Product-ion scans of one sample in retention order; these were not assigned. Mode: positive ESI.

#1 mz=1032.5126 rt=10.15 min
<pre>
146.9830   22
226.9593   10
645.4438   17
645.4962   21
646.4768   13
743.4605   14
769.4802   41
828.5514   100
829.5516   37
830.5573   14
</pre>

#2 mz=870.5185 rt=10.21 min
<pre>
100.1110   64
146.9823   56
198.0872   32
619.4702   100
620.4804   38
743.4661   66
744.4500   27
802.5375   89
803.5486   28
804.5444   42
</pre>

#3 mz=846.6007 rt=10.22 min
<pre>
100.1116   100
101.1109   6
146.9828   13
198.0839   12
270.9727   5
778.5262   5
842.5718   8
843.5615   10
844.5815   9
846.6060   7
</pre>

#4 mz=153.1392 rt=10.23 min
<pre>
96.0830   15
125.1110   9
153.1366   100
</pre>

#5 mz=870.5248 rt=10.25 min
<pre>
100.1067   42
146.9830   57
198.0898   47
226.9512   38
619.4661   100
743.4741   66
744.4612   39
802.5381   93
803.5385   46
804.5436   53
</pre>

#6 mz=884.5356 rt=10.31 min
<pre>
146.9800   12
226.9537   16
645.4809   9
816.4521   19
816.5513   100
817.4806   11
817.5486   66
818.5117   9
818.5608   23
828.5394   13
</pre>

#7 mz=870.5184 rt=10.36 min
<pre>
100.1103   73
146.9798   60
198.0884   42
619.4681   98
743.4604   68
744.4662   47
802.5350   100
803.5364   63
804.5356   50
868.5834   81
</pre>

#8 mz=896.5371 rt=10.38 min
<pre>
146.9821   75
623.4992   21
645.4839   86
646.4934   40
769.4794   63
770.4583   23
828.5532   100
829.4739   15
829.5638   52
830.5596   28
</pre>

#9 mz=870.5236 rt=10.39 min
<pre>
100.1124   53
146.9805   53
198.0845   22
619.4644   67
620.4744   28
743.4672   64
802.5283   100
803.5377   42
804.5532   34
868.5523   49
</pre>

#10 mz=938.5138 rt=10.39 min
<pre>
146.9807   41
226.9512   21
619.4634   69
620.4719   23
743.4661   31
744.4728   29
802.5310   100
803.5380   33
804.5527   33
868.5824   54
</pre>

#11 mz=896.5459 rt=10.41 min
<pre>
146.9798   66
645.4888   70
646.4691   34
646.4976   33
769.4785   87
770.4819   38
828.4528   18
828.5520   100
829.5562   50
830.5599   36
</pre>

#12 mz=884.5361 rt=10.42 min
<pre>
100.1128   18
135.0057   9
146.9692   12
158.9609   12
226.9595   16
270.9767   18
645.4525   10
816.5487   100
817.5519   36
818.5501   21
</pre>

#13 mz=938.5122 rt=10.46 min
<pre>
146.9832   31
619.4719   51
620.4722   39
743.4585   43
802.5370   100
803.5333   34
804.5397   40
805.5604   18
868.5767   54
869.5815   18
</pre>

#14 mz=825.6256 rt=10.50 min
<pre>
100.1123   23
146.9818   60
198.0894   98
623.5035   19
627.5345   29
628.5334   23
645.4871   100
646.4910   25
769.4847   42
770.4866   11
</pre>

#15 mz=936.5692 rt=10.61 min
<pre>
146.9845   20
619.4725   18
743.4655   25
744.4686   9
802.5278   27
803.5327   12
868.4595   10
868.5800   100
869.5799   44
870.5820   19
</pre>

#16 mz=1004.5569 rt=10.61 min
<pre>
226.9496   22
270.9780   13
619.4758   17
743.4849   15
802.5388   69
803.5370   32
804.5459   15
868.5792   100
869.5825   80
870.5839   13
</pre>

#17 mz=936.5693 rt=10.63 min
<pre>
100.1125   14
146.9846   22
619.4656   20
743.4497   19
744.4717   9
802.5287   27
803.5268   16
868.5803   100
869.5920   49
870.5755   9
</pre>

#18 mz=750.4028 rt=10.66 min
<pre>
146.9826   12
547.4686   7
569.4530   13
616.5510   14
617.5678   7
709.2458   10
709.3814   100
710.3785   38
711.3801   48
712.3763   19
</pre>

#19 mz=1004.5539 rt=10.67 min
<pre>
619.4695   16
743.4653   32
802.5311   48
803.5218   27
804.5444   14
868.4527   15
868.5789   100
869.5096   14
869.5814   37
870.5899   19
</pre>

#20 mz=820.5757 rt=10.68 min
<pre>
100.1111   100
146.9801   23
184.0743   12
198.0854   61
341.3012   21
627.4650   8
627.5367   33
628.5414   8
817.5413   8
820.5867   11
</pre>

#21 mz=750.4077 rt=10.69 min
<pre>
146.9801   23
226.9574   10
569.4440   17
616.5630   11
693.4396   11
709.3783   100
710.2745   8
710.3804   49
711.3822   44
712.3839   13
</pre>

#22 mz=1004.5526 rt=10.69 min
<pre>
226.9522   19
619.4675   19
743.4541   28
802.5229   56
803.5446   35
804.5598   15
868.5820   100
869.5826   74
870.5649   19
870.6209   17
</pre>

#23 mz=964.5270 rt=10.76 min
<pre>
146.9866   43
226.9494   27
623.5045   22
645.4968   87
646.4776   42
769.4750   62
828.5515   100
829.5544   51
830.5322   26
830.5721   22
</pre>

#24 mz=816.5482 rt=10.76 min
<pre>
100.1105   100
135.0072   13
146.9853   16
184.0748   85
198.0820   15
226.9558   16
270.9820   29
560.3159   11
645.5051   11
816.5416   63
</pre>

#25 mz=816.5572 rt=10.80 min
<pre>
100.1127   100
146.9795   29
184.0759   68
198.0957   12
270.9788   21
325.2130   10
562.3361   14
619.4707   15
645.4716   11
816.5562   48
</pre>

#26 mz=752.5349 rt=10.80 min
<pre>
146.9816   47
184.0740   100
226.9502   13
569.4544   16
570.4354   12
693.4299   14
709.3780   66
710.3758   27
711.3790   44
712.3844   29
</pre>

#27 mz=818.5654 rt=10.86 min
<pre>
100.1116   58
184.0724   5
198.0883   5
242.0484   7
301.2034   3
536.3106   4
562.3101   6
577.5109   3
816.5446   7
818.5651   100
</pre>

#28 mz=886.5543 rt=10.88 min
<pre>
100.1118   8
198.0890   3
226.9503   3
242.0521   2
816.5585   4
817.5497   3
818.2532   3
818.5654   100
819.5729   46
820.5745   11
</pre>

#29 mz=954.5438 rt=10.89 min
<pre>
100.1121   6
226.9454   4
816.5571   5
818.3589   3
818.3979   4
818.5662   100
819.5067   12
819.5683   42
820.4402   3
820.5757   12
</pre>

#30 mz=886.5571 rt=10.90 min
<pre>
100.1126   6
198.0902   3
242.0501   3
562.3307   3
816.5715   3
818.5694   100
819.5715   50
820.5143   5
820.5748   12
821.5979   4
</pre>

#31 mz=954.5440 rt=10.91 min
<pre>
100.1114   5
146.9836   3
198.0895   2
226.9370   3
816.5486   3
818.4014   4
818.5677   100
819.5738   34
820.5802   13
886.5591   2
</pre>

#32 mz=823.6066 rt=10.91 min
<pre>
100.1123   100
101.1160   8
146.9806   6
198.0896   45
341.2990   4
627.5407   11
645.4902   8
819.5681   17
820.5807   11
823.6067   6
</pre>

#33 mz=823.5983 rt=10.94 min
<pre>
100.1119   100
101.1161   11
146.9826   7
198.0893   39
341.3001   8
627.5350   12
645.4848   8
819.5702   17
820.5768   13
823.5954   9
</pre>

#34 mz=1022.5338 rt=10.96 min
<pre>
226.9505   4
719.4630   4
818.2798   4
818.4319   7
818.5660   100
819.5698   57
820.4727   3
820.5770   14
821.5704   5
886.5412   5
</pre>

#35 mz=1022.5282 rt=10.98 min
<pre>
100.1085   5
818.3703   4
818.5666   100
819.5565   44
820.5710   12
828.5491   4
886.5197   6
886.5602   9
887.5887   3
954.5201   3
</pre>

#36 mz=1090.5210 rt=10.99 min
<pre>
100.1089   10
146.9850   6
818.5652   100
819.5703   41
820.5637   14
821.5914   6
886.5469   14
887.5699   6
954.5491   10
955.5457   7
</pre>

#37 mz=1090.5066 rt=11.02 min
<pre>
100.1115   11
647.5031   6
818.5677   100
819.5663   44
820.5773   15
828.5450   9
886.5255   12
887.5522   7
954.5355   19
955.5370   6
</pre>

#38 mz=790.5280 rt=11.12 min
<pre>
100.1106   23
146.9801   14
164.0072   8
184.0719   100
185.0759   8
607.4675   9
625.5109   3
647.4872   8
731.4672   4
790.5349   4
</pre>

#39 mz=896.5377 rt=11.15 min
<pre>
146.9792   42
623.4916   18
645.4844   100
646.4847   43
769.4724   47
770.4252   15
770.4808   35
828.5509   89
829.5579   42
830.5626   30
</pre>

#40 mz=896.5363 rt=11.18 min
<pre>
146.9813   67
645.4838   87
646.4813   52
769.4789   72
770.4268   17
770.4807   28
828.5529   100
829.5579   60
830.5044   16
830.5527   29
</pre>

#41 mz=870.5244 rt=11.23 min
<pre>
100.1148   32
146.9792   79
619.4591   72
620.4696   31
743.4563   66
744.4650   34
745.4773   15
802.5338   100
803.5229   39
868.5793   16
</pre>

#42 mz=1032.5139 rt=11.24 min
<pre>
146.9817   10
623.5007   9
645.3024   10
645.4829   25
646.4840   12
769.4690   42
770.4771   20
828.5480   100
829.5518   55
830.5541   20
</pre>

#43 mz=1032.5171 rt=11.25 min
<pre>
146.9788   13
645.4814   31
646.4871   21
769.4701   37
770.4191   7
770.4968   12
818.5651   13
828.5507   100
829.5580   49
830.5649   20
</pre>

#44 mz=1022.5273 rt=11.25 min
<pre>
146.9806   17
802.5341   13
816.5698   19
818.4438   15
818.5647   100
819.5625   79
820.5717   21
828.5403   19
829.5599   12
886.5615   20
</pre>

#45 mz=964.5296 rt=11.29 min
<pre>
146.9854   31
645.4914   52
646.4838   21
647.4954   12
769.4854   59
770.4817   33
828.3541   7
828.5427   100
829.5395   44
830.5410   17
</pre>

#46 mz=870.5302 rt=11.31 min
<pre>
100.1094   25
146.9799   41
597.4875   23
619.4739   84
620.4729   38
743.4598   62
744.4682   26
802.5389   100
803.5482   41
804.5547   35
</pre>

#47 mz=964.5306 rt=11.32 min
<pre>
146.9843   43
645.4891   82
646.4881   33
769.4857   56
770.4899   46
828.4746   29
828.5625   100
829.4264   12
829.5565   71
830.5635   27
</pre>

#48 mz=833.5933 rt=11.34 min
<pre>
146.9821   44
184.0728   100
212.1048   32
645.4859   9
646.4866   36
647.4940   21
770.4811   13
771.4915   10
829.5571   14
830.5677   9
</pre>

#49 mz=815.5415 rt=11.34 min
<pre>
100.1138   50
146.9811   48
184.0745   100
633.4844   61
634.4908   25
645.4784   26
757.4813   48
758.4739   29
769.4758   21
770.4786   20
</pre>

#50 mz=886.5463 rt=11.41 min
<pre>
100.1102   10
146.9815   7
198.0932   5
633.4805   8
634.4897   5
816.5480   6
818.4298   7
818.5638   100
819.5684   43
820.5740   12
</pre>

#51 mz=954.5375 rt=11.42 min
<pre>
146.9797   14
645.4562   10
758.4765   11
816.5300   10
817.5570   13
818.5540   100
819.5695   49
820.5652   27
828.5592   16
829.5471   10
</pre>

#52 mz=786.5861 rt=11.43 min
<pre>
124.9983   2
146.9787   7
164.0056   4
184.0720   100
185.0747   10
186.0707   3
212.1030   16
607.4713   4
647.5024   2
731.4566   3
</pre>

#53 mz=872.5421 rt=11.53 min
<pre>
146.9816   83
619.4617   47
620.4753   34
621.4857   63
743.4553   33
745.4827   56
802.5400   54
804.5505   100
805.5660   42
806.5699   30
</pre>

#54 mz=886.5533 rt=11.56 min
<pre>
146.9838   27
633.4919   17
757.4738   12
816.5404   11
817.5710   9
818.4576   14
818.5594   100
819.4591   8
819.5687   55
820.5508   11
</pre>

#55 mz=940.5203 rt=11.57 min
<pre>
146.9816   100
621.4896   66
622.4803   30
743.4599   43
745.4759   66
746.4779   29
802.5347   45
803.5473   33
804.5437   100
805.5535   69
</pre>

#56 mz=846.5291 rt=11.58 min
<pre>
100.1114   100
146.9810   71
164.9925   14
184.0709   12
595.4734   37
596.4677   13
719.4705   37
778.5406   67
779.5330   24
844.5807   52
</pre>

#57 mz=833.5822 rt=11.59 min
<pre>
146.9823   100
184.0724   91
212.1045   28
621.4841   27
622.4882   16
646.4912   49
647.4966   33
745.4707   16
770.4828   19
829.5596   19
</pre>

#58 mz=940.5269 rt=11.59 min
<pre>
146.9801   83
619.4788   44
621.4725   67
622.4847   37
743.4521   36
745.4787   63
802.5424   33
803.5396   33
804.5530   100
805.5548   56
</pre>

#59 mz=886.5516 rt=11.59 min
<pre>
100.1136   11
146.9826   33
198.0900   11
633.4893   11
757.4765   9
816.5352   18
817.5663   14
818.5606   100
819.5669   50
820.5549   11
</pre>

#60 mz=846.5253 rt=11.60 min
<pre>
100.1127   100
146.9816   60
573.4795   15
595.4229   16
595.4705   47
596.4658   24
719.4714   41
778.5405   65
779.5374   33
844.5883   67
</pre>

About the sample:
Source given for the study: animalia
Mass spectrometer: maXis
Preparation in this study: Bile extracts, positive mode LC-MS/MS on a Bruker maXis instrument.
Material: bile
Method: positive mode LC-MS/MS, maXis
Dataset: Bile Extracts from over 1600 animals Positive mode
